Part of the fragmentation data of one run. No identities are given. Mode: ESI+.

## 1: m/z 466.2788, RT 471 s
m/z	intensità
81.070	3
84.044	12
85.065	3
102.055	18
119.085	4
124.076	9
125.060	4
133.101	3
142.086	9
222.149	6
234.148	12
448.269	100
466.280	67

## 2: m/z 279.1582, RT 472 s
m/z	intensità
95.085	23
107.085	29
109.065	23
119.085	27
121.101	20
131.085	20
133.101	22
145.101	28
149.023	36
159.117	29
173.132	29
201.127	23
215.143	29
219.138	28
233.153	66
243.137	21
261.148	77
279.158	100

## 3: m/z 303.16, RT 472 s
m/z	intensità
95.049	13
105.069	12
119.085	16
135.080	12
145.101	15
157.101	18
159.117	15
171.117	13
173.096	15
197.132	16
199.112	13
225.128	11
243.137	19
257.153	20
261.147	11
285.148	29
285.184	22
303.157	100

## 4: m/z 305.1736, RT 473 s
m/z	intensità
107.085	16
109.065	15
119.085	14
133.101	14
145.101	15
157.101	18
159.117	18
171.116	17
175.111	14
187.112	16
203.143	13
227.143	16
241.158	16
245.153	34
259.168	23
269.153	19
287.163	49
305.173	100

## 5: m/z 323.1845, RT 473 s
m/z	intensità
81.070	31
93.070	33
95.085	37
107.085	38
109.065	36
119.085	29
121.101	38
138.127	34
145.101	33
159.116	40
161.096	36
171.117	31
245.153	39
259.169	56
287.164	45
291.250	51
305.174	73
323.183	100

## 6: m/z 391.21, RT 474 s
m/z	intensità
93.070	17
105.070	17
107.085	16
109.065	16
119.085	16
131.086	14
133.101	17
135.080	14
145.101	17
147.080	13
149.023	100
157.101	14
171.117	14
327.195	15
355.190	18
373.162	14
373.201	31
391.210	100

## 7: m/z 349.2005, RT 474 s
m/z	intensità
93.070	25
95.049	22
95.085	28
107.085	31
119.085	24
123.080	21
133.101	24
135.080	24
145.101	24
151.075	37
157.101	27
159.117	25
285.184	30
303.194	24
313.179	35
331.153	27
331.190	62
349.199	100

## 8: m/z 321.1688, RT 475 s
m/z	intensità
109.065	24
109.101	20
119.085	20
121.101	21
133.101	22
145.101	23
157.101	27
159.116	25
161.096	20
229.158	21
243.137	23
257.153	40
261.148	31
275.164	38
285.148	25
303.158	68
303.195	27
321.168	100

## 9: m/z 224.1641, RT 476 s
m/z	intensità
136.075	2
150.091	3
152.107	5
163.099	4
164.107	25
178.122	5
206.154	72
224.164	100

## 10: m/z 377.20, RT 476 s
m/z	intensità
81.070	17
93.070	16
95.085	21
107.085	23
109.065	19
119.085	17
121.101	19
123.080	16
135.080	16
145.101	19
149.096	18
159.116	18
197.133	15
313.179	27
331.184	15
341.174	23
359.186	37
377.194	100

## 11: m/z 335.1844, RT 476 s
m/z	intensità
81.070	24
85.065	22
93.070	25
95.085	30
107.085	26
119.085	29
133.101	23
145.101	22
147.116	25
159.116	26
171.117	23
173.132	24
257.153	23
271.169	30
299.163	27
317.175	52
317.211	36
335.184	100

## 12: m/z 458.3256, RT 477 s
m/z	intensità
81.070	10
91.054	7
93.070	10
95.085	11
105.069	12
107.085	9
109.065	7
109.101	8
119.085	9
121.101	8
131.086	9
133.101	9
145.101	8
147.116	8
192.138	32
422.305	57
440.316	100
458.329	51
